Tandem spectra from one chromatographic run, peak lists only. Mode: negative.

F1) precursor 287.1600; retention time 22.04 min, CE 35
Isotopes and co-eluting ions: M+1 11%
257.149: 1.000; 213.145: 0.052; 200.049: 0.049

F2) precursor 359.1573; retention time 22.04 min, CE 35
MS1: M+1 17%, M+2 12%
341.196: 1.000; 314.250: 0.098; 315.205: 0.058

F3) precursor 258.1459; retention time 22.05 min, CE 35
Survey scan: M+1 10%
129.979: 1.000; 241.108: 0.449; 197.193: 0.260; 240.209: 0.147; 196.100: 0.100; 126.908: 0.046; 214.132: 0.046

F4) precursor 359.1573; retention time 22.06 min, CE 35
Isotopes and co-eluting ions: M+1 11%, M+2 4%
341.188: 1.000; 314.237: 0.074; 315.284: 0.053

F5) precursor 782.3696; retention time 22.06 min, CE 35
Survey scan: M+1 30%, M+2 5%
764.449: 1.000; 586.334: 0.811; 752.363: 0.351; 343.177: 0.322; 763.849: 0.232; 606.417: 0.187; 734.386: 0.143; 568.429: 0.136; 438.300: 0.107; 313.177: 0.081; 556.445: 0.080; 325.221: 0.079; 746.421: 0.064; 437.443: 0.051; 765.306: 0.045; 420.314: 0.043; 525.479: 0.039; 738.408: 0.036

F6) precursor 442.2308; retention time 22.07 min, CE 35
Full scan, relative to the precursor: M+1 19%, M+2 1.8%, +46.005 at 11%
398.236: 1.000; 412.394: 0.146; 341.321: 0.104; 424.314: 0.072; 242.164: 0.040; 380.258: 0.039; 252.085: 0.032

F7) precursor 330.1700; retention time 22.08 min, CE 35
286.165: 1.000; 201.158: 0.220; 128.045: 0.103; 181.115: 0.075; 229.243: 0.070; 300.239: 0.065; 312.283: 0.044; 311.294: 0.038

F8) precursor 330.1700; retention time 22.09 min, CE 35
286.178: 1.000; 201.147: 0.258; 128.004: 0.111; 181.033: 0.074; 300.191: 0.056; 229.253: 0.053; 312.178: 0.045

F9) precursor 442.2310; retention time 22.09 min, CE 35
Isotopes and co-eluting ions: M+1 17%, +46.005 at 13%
398.297: 1.000; 412.359: 0.129; 341.257: 0.117; 424.259: 0.059; 380.398: 0.039; 242.184: 0.031

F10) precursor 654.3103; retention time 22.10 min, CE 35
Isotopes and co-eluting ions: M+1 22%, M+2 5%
636.469: 1.000; 592.349: 0.462; 567.434: 0.349; 458.327: 0.244; 438.405: 0.171; 420.291: 0.161; 310.320: 0.126; 215.110: 0.109; 376.431: 0.109; 635.648: 0.107; 489.302: 0.067; 637.450: 0.056; 392.409: 0.054; 606.541: 0.054; 440.291: 0.051; 610.390: 0.048; 624.456: 0.043; 238.068: 0.037

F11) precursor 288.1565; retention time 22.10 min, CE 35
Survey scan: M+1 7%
244.143: 1.000; 257.165: 0.227; 258.193: 0.104; 187.114: 0.095

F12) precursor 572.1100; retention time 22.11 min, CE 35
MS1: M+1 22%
437.230: 1.000; 554.306: 0.637; 553.298: 0.610; 328.107: 0.589; 323.098: 0.299; 527.381: 0.191; 542.477: 0.174; 528.357: 0.141; 529.180: 0.134; 456.380: 0.116; 436.230: 0.109; 442.304: 0.104; 425.269: 0.102; 541.528: 0.095; 211.097: 0.094; 457.463: 0.060; 193.040: 0.049; 555.398: 0.048

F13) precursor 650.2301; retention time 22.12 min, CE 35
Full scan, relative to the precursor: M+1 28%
383.197: 1.000; 631.302: 0.102; 632.374: 0.101; 236.100: 0.099; 341.098: 0.073; 578.146: 0.053

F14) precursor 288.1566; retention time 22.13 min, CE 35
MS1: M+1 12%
244.104: 1.000; 257.151: 0.145; 187.104: 0.093; 258.207: 0.084

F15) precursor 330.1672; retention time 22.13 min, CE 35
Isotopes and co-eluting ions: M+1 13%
286.264: 1.000; 201.140: 0.335; 127.935: 0.138; 181.029: 0.081; 229.239: 0.063; 300.266: 0.058; 312.324: 0.052

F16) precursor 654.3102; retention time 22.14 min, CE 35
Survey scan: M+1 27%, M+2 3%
636.346: 1.000; 592.491: 0.385; 567.403: 0.365; 458.310: 0.256; 438.409: 0.161; 420.246: 0.131; 376.363: 0.112; 310.141: 0.108; 215.107: 0.083; 606.359: 0.074; 624.372: 0.069; 635.429: 0.069; 489.327: 0.068; 392.329: 0.068; 206.060: 0.056; 637.282: 0.039; 610.465: 0.038; 440.354: 0.033

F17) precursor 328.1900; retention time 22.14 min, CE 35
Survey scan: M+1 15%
310.220: 1.000; 126.957: 0.384; 127.920: 0.148; 199.128: 0.116; 284.239: 0.103; 181.105: 0.088; 238.221: 0.079; 182.189: 0.077; 145.032: 0.054; 256.196: 0.045; 311.254: 0.045; 225.088: 0.044; 109.039: 0.032

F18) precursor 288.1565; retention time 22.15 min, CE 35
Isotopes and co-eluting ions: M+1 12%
244.124: 1.000; 257.129: 0.106; 187.144: 0.100; 258.148: 0.052

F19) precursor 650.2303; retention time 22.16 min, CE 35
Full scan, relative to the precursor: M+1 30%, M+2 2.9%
383.195: 1.000; 632.410: 0.152; 236.015: 0.124; 631.287: 0.112; 341.077: 0.064; 578.153: 0.063; 485.138: 0.037

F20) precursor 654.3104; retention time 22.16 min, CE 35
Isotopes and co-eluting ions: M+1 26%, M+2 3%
636.277: 1.000; 567.447: 0.410; 592.374: 0.363; 458.359: 0.224; 438.407: 0.197; 420.225: 0.139; 376.365: 0.130; 310.249: 0.126; 215.086: 0.101; 606.285: 0.082; 624.391: 0.068; 392.362: 0.064; 440.199: 0.049; 489.319: 0.048; 637.225: 0.048; 377.349: 0.042; 609.442: 0.039; 206.057: 0.039

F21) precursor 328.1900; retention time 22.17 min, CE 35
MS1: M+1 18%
310.168: 1.000; 126.926: 0.370; 128.003: 0.159; 199.198: 0.104; 284.186: 0.100; 181.072: 0.086; 182.167: 0.074; 238.176: 0.067; 256.259: 0.059; 145.071: 0.052

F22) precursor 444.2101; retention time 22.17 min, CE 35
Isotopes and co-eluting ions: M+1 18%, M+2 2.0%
315.242: 1.000; 226.183: 0.751; 399.309: 0.376; 282.180: 0.367; 426.194: 0.255; 400.309: 0.183; 427.307: 0.129; 425.246: 0.123; 413.227: 0.092; 398.275: 0.080; 298.165: 0.077; 199.130: 0.060; 256.155: 0.060; 150.021: 0.059; 128.056: 0.056; 342.118: 0.053; 244.235: 0.047; 414.366: 0.045

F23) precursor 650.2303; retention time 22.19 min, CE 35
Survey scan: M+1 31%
383.190: 1.000; 632.376: 0.114; 236.110: 0.087; 631.400: 0.069; 341.040: 0.060; 578.020: 0.047; 614.496: 0.036; 248.209: 0.032

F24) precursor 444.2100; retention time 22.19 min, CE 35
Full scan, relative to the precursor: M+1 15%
315.210: 1.000; 226.095: 0.667; 399.323: 0.339; 426.301: 0.270; 282.174: 0.239; 400.278: 0.145; 425.305: 0.092; 413.374: 0.086; 199.051: 0.082; 298.241: 0.076; 128.037: 0.066; 150.047: 0.060; 256.089: 0.059; 427.326: 0.055; 414.291: 0.053; 297.158: 0.038; 342.395: 0.034; 217.188: 0.034

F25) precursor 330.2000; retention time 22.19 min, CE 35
286.168: 1.000; 201.082: 0.321; 127.961: 0.152; 181.086: 0.109; 229.260: 0.075; 300.281: 0.064; 312.273: 0.048; 129.963: 0.033

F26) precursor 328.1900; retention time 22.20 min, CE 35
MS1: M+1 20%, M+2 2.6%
310.163: 1.000; 126.912: 0.407; 127.948: 0.143; 284.218: 0.128; 181.118: 0.101; 199.225: 0.079; 238.099: 0.069; 256.250: 0.068; 182.131: 0.063; 144.981: 0.060; 108.985: 0.044; 311.179: 0.044; 243.228: 0.033; 225.193: 0.033

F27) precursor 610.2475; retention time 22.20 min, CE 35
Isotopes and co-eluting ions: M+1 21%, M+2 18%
580.327: 1.000; 565.340: 0.878; 592.330: 0.406; 523.286: 0.386; 566.380: 0.289; 508.361: 0.205; 591.342: 0.197; 505.396: 0.163; 562.420: 0.080; 518.341: 0.077; 550.343: 0.068; 509.420: 0.053; 341.343: 0.047; 435.245: 0.040; 490.454: 0.031; 447.066: 0.031

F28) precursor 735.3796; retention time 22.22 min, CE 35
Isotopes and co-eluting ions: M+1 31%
717.440: 1.000; 580.408: 0.228; 606.521: 0.174; 365.315: 0.136; 598.468: 0.077; 673.466: 0.064; 523.461: 0.063

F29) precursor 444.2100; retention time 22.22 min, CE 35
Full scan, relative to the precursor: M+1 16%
315.172: 1.000; 226.124: 0.637; 399.308: 0.220; 426.266: 0.202; 282.176: 0.181; 400.318: 0.115; 427.279: 0.100; 298.207: 0.071; 425.219: 0.067; 414.342: 0.061; 127.926: 0.060; 199.159: 0.057; 413.301: 0.052; 256.137: 0.048; 149.962: 0.048; 244.235: 0.044; 217.210: 0.042; 398.432: 0.038

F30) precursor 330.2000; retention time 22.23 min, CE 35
286.201: 1.000; 201.182: 0.281; 128.019: 0.140; 181.011: 0.104; 229.242: 0.068; 300.272: 0.062; 312.219: 0.057; 130.047: 0.035; 311.259: 0.032

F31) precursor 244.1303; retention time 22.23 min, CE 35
200.080: 1.000; 169.124: 0.390; 227.064: 0.277; 130.033: 0.176; 226.194: 0.111; 112.956: 0.058; 143.043: 0.038; 210.118: 0.033

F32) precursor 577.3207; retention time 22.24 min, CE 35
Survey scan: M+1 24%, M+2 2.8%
288.221: 1.000; 559.369: 0.804; 462.293: 0.800; 558.307: 0.409; 533.365: 0.200; 532.313: 0.198; 244.219: 0.154; 330.282: 0.117; 444.313: 0.100; 348.091: 0.081; 447.282: 0.078; 547.310: 0.054; 241.120: 0.051; 515.300: 0.051; 256.052: 0.049; 560.406: 0.041; 188.113: 0.035; 541.306: 0.032

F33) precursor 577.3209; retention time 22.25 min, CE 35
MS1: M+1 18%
288.131: 1.000; 462.330: 0.699; 559.357: 0.505; 558.195: 0.376; 244.201: 0.193; 532.540: 0.153; 533.361: 0.142; 330.234: 0.088; 444.455: 0.075; 531.711: 0.062; 447.148: 0.054; 461.365: 0.047; 568.310: 0.047; 429.242: 0.046; 256.140: 0.045; 514.292: 0.045; 541.236: 0.033; 348.307: 0.032

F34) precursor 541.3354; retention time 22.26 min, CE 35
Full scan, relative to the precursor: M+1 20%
511.398: 1.000; 523.348: 0.070

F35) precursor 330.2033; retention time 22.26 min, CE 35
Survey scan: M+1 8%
286.226: 1.000; 201.106: 0.256; 128.045: 0.107; 181.015: 0.081; 229.212: 0.071; 300.344: 0.071; 311.138: 0.051; 312.168: 0.044

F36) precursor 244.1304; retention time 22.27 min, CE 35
200.097: 1.000; 169.104: 0.347; 227.127: 0.319; 130.079: 0.172; 73.881: 0.137; 226.088: 0.094; 113.003: 0.056; 143.150: 0.036

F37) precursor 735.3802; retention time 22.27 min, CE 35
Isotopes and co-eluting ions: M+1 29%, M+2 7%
717.452: 1.000; 580.393: 0.203; 606.409: 0.200; 365.228: 0.077; 598.548: 0.076; 673.484: 0.054; 523.472: 0.044

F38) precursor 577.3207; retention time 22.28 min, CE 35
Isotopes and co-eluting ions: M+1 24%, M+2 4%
288.196: 1.000; 462.454: 0.602; 559.318: 0.504; 558.369: 0.326; 244.181: 0.223; 533.413: 0.167; 532.167: 0.121; 461.826: 0.099; 330.309: 0.098; 444.447: 0.078; 348.151: 0.061; 514.336: 0.051; 515.299: 0.046; 546.219: 0.034; 200.148: 0.030

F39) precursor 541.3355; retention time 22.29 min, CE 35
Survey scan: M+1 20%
511.405: 1.000; 523.408: 0.061

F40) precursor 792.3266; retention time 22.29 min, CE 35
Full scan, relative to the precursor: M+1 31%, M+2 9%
774.430: 1.000; 773.337: 0.483; 748.378: 0.148; 288.270: 0.122; 642.650: 0.066; 467.471: 0.063; 762.208: 0.063; 756.359: 0.059; 515.451: 0.053; 775.258: 0.052; 663.467: 0.051; 370.385: 0.051; 694.561: 0.048; 531.544: 0.043; 744.004: 0.042; 601.420: 0.040; 548.483: 0.039; 730.425: 0.039

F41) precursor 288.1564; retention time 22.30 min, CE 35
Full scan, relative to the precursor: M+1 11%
244.178: 1.000; 245.126: 0.356; 187.087: 0.110

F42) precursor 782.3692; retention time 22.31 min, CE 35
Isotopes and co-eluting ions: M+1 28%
586.326: 1.000; 764.397: 0.929; 765.405: 0.817; 343.171: 0.400; 587.323: 0.298; 752.384: 0.259; 753.518: 0.209; 606.257: 0.177; 568.325: 0.146; 313.279: 0.144; 734.385: 0.114; 344.203: 0.108; 607.468: 0.100; 325.221: 0.099; 438.351: 0.097; 567.485: 0.094; 556.336: 0.083; 735.478: 0.081

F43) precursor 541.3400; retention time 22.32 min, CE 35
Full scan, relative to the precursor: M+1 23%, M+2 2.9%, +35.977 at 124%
511.413: 1.000; 523.397: 0.050

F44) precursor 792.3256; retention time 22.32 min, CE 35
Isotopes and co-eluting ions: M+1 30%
774.443: 1.000; 773.527: 0.674; 748.346: 0.496; 775.243: 0.131; 762.432: 0.127; 288.171: 0.119; 643.303: 0.111; 732.311: 0.089; 756.309: 0.085; 747.112: 0.081; 672.454: 0.068; 368.321: 0.062; 461.299: 0.061; 775.870: 0.061; 663.602: 0.053; 729.613: 0.053; 526.339: 0.052; 761.533: 0.050

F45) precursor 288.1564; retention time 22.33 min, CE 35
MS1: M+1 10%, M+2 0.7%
244.139: 1.000; 245.128: 0.263; 187.149: 0.111

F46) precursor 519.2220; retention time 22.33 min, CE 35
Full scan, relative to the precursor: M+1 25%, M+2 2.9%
242.079: 1.000; 276.180: 0.270; 501.263: 0.223; 224.146: 0.159; 373.277: 0.152; 206.040: 0.104; 500.225: 0.078; 502.395: 0.050; 179.076: 0.040

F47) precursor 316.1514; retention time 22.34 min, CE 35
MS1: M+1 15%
298.138: 1.000; 187.135: 0.334; 272.163: 0.302; 127.935: 0.221; 166.987: 0.217; 271.219: 0.097; 184.079: 0.037; 130.155: 0.033

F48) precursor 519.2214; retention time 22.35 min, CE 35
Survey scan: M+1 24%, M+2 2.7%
242.113: 1.000; 276.181: 0.234; 224.116: 0.181; 501.238: 0.164; 373.246: 0.156; 500.264: 0.101; 206.131: 0.084; 502.306: 0.069; 180.032: 0.040; 339.304: 0.036

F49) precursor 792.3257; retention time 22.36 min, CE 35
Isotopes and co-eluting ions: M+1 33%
774.462: 1.000; 773.451: 0.391; 747.496: 0.177; 748.348: 0.145; 756.453: 0.136; 762.396: 0.118; 730.584: 0.098; 251.244: 0.093; 558.414: 0.071; 761.669: 0.059; 655.427: 0.058; 749.405: 0.057; 288.241: 0.057; 639.502: 0.054; 524.790: 0.053; 244.236: 0.050; 757.078: 0.049; 663.528: 0.046

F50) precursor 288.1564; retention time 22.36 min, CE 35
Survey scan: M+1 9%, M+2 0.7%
244.153: 1.000; 245.137: 0.191; 187.130: 0.102

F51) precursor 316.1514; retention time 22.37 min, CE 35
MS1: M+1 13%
298.150: 1.000; 272.188: 0.257; 187.136: 0.235; 128.024: 0.155; 167.011: 0.136; 129.974: 0.034; 184.080: 0.031

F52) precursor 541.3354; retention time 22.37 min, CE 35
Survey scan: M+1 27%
511.452: 1.000; 512.426: 0.253; 523.391: 0.042

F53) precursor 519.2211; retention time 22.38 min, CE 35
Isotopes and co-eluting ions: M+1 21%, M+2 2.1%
242.086: 1.000; 276.170: 0.251; 501.278: 0.180; 224.109: 0.171; 373.180: 0.141; 500.251: 0.121; 206.027: 0.084; 502.241: 0.047; 355.259: 0.041; 483.347: 0.031

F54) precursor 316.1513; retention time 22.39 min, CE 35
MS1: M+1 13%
298.129: 1.000; 272.189: 0.356; 187.055: 0.266; 128.007: 0.185; 167.019: 0.140; 271.190: 0.070; 184.028: 0.043; 130.101: 0.042

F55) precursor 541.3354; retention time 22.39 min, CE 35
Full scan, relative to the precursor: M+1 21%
511.437: 1.000; 512.391: 0.312; 523.387: 0.047

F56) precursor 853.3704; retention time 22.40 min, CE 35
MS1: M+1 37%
835.465: 1.000; 595.351: 0.434; 834.840: 0.116; 817.383: 0.106; 706.350: 0.100; 724.462: 0.087; 738.362: 0.036

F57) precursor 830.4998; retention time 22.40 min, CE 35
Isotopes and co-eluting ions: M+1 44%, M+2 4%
812.448: 1.000; 786.585: 0.093; 794.375: 0.091; 811.744: 0.062; 795.461: 0.053; 715.387: 0.048; 813.354: 0.045; 766.386: 0.038; 752.639: 0.035; 701.479: 0.033; 626.316: 0.032; 769.275: 0.030

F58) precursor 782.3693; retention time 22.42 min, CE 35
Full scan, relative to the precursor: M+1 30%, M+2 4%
764.355: 1.000; 586.414: 0.705; 343.218: 0.296; 752.401: 0.284; 734.394: 0.143; 568.370: 0.130; 606.463: 0.125; 313.283: 0.098; 438.393: 0.094; 325.191: 0.070; 556.308: 0.056; 420.362: 0.051; 746.422: 0.050; 567.378: 0.046; 765.409: 0.036; 295.177: 0.035; 538.350: 0.032

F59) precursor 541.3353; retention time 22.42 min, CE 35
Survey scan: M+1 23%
511.454: 1.000; 512.424: 0.273; 523.418: 0.039

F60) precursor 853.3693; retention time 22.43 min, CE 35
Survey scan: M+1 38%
835.423: 1.000; 595.408: 0.408; 817.334: 0.101; 724.411: 0.099; 706.429: 0.095; 610.162: 0.040; 834.409: 0.033

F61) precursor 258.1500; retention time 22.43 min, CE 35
129.984: 1.000; 241.194: 0.381; 197.094: 0.225; 240.204: 0.155; 196.064: 0.105; 214.238: 0.069; 126.979: 0.047

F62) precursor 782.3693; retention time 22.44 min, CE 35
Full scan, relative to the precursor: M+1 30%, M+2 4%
586.367: 1.000; 764.429: 0.971; 765.409: 0.746; 343.167: 0.406; 587.359: 0.351; 752.460: 0.296; 753.522: 0.219; 568.415: 0.196; 606.337: 0.163; 313.276: 0.141; 325.178: 0.122; 734.394: 0.105; 438.324: 0.103; 735.358: 0.089; 607.330: 0.086; 556.292: 0.079; 344.183: 0.077; 567.257: 0.072

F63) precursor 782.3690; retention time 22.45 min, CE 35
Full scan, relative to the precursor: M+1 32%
764.433: 1.000; 586.372: 0.685; 752.446: 0.333; 343.236: 0.267; 606.443: 0.155; 734.593: 0.125; 568.464: 0.117; 438.409: 0.100; 313.252: 0.084; 325.242: 0.073; 763.487: 0.069; 567.632: 0.058; 556.507: 0.053; 746.442: 0.044; 437.282: 0.043; 295.191: 0.040; 618.410: 0.040; 420.370: 0.037

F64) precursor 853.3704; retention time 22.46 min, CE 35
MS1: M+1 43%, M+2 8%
835.462: 1.000; 595.380: 0.384; 834.850: 0.097; 724.434: 0.092; 817.422: 0.090; 706.397: 0.083; 836.363: 0.031

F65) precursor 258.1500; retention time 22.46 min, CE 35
129.996: 1.000; 241.188: 0.400; 197.122: 0.253; 240.160: 0.157; 196.093: 0.125; 214.270: 0.073; 116.060: 0.047; 126.953: 0.033

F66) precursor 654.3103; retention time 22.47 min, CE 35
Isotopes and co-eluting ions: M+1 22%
636.368: 1.000; 637.341: 0.729; 567.368: 0.378; 458.265: 0.354; 592.447: 0.315; 310.191: 0.183; 438.271: 0.176; 568.457: 0.162; 420.263: 0.155; 215.052: 0.129; 593.455: 0.128; 376.348: 0.106; 489.234: 0.092; 459.283: 0.079; 392.357: 0.076; 377.407: 0.074; 624.357: 0.073; 224.099: 0.059

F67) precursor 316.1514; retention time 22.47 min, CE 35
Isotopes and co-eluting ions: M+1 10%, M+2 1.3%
274.126: 1.000; 217.170: 0.411; 244.101: 0.330; 288.155: 0.249; 300.246: 0.048

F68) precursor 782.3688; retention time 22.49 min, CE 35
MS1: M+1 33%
764.344: 1.000; 586.350: 0.708; 343.243: 0.303; 752.498: 0.302; 734.404: 0.183; 606.453: 0.134; 568.372: 0.118; 313.153: 0.112; 556.341: 0.082; 438.303: 0.073; 325.106: 0.072; 420.364: 0.052; 295.246: 0.046; 765.415: 0.043; 437.363: 0.033; 567.324: 0.033

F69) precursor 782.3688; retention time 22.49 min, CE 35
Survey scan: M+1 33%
764.377: 1.000; 586.318: 0.976; 765.385: 0.665; 343.188: 0.412; 587.336: 0.358; 752.462: 0.248; 606.372: 0.182; 753.523: 0.176; 568.376: 0.154; 438.355: 0.138; 313.203: 0.135; 734.473: 0.122; 556.461: 0.100; 735.492: 0.100; 325.100: 0.096; 567.479: 0.094; 344.276: 0.086; 607.381: 0.067

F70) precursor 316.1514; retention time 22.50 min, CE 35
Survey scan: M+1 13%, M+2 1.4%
274.112: 1.000; 217.056: 0.406; 244.131: 0.329; 288.257: 0.162

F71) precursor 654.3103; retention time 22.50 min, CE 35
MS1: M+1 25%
637.370: 1.000; 636.311: 0.717; 567.362: 0.264; 458.249: 0.258; 593.417: 0.227; 592.425: 0.225; 568.365: 0.192; 438.343: 0.130; 310.199: 0.121; 459.375: 0.120; 215.057: 0.117; 420.209: 0.108; 439.359: 0.100; 376.366: 0.085; 377.341: 0.074; 421.378: 0.063; 392.282: 0.057; 625.448: 0.052

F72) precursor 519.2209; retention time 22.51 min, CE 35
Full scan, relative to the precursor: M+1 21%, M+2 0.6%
242.119: 1.000; 276.109: 0.274; 243.128: 0.208; 502.276: 0.185; 224.147: 0.154; 373.221: 0.124; 206.080: 0.106; 501.283: 0.099; 277.150: 0.097; 374.255: 0.068; 178.968: 0.035; 225.208: 0.034; 180.104: 0.033

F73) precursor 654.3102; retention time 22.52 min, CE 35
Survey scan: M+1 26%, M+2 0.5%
636.302: 1.000; 592.453: 0.430; 567.300: 0.329; 458.352: 0.293; 438.296: 0.202; 420.295: 0.160; 215.091: 0.157; 376.392: 0.142; 310.245: 0.135; 489.203: 0.100; 606.402: 0.082; 624.433: 0.065; 392.305: 0.056; 206.101: 0.053; 637.290: 0.042; 224.146: 0.041

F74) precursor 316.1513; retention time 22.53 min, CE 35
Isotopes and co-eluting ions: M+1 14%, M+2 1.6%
274.242: 1.000; 217.185: 0.428; 244.170: 0.359; 288.213: 0.236; 273.003: 0.045

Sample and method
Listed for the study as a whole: food metagenome, blank sample
Acquired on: LTQ-FT (Thermo Fisher Scientific)
This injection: organism: food metagenome; food: Natto
Data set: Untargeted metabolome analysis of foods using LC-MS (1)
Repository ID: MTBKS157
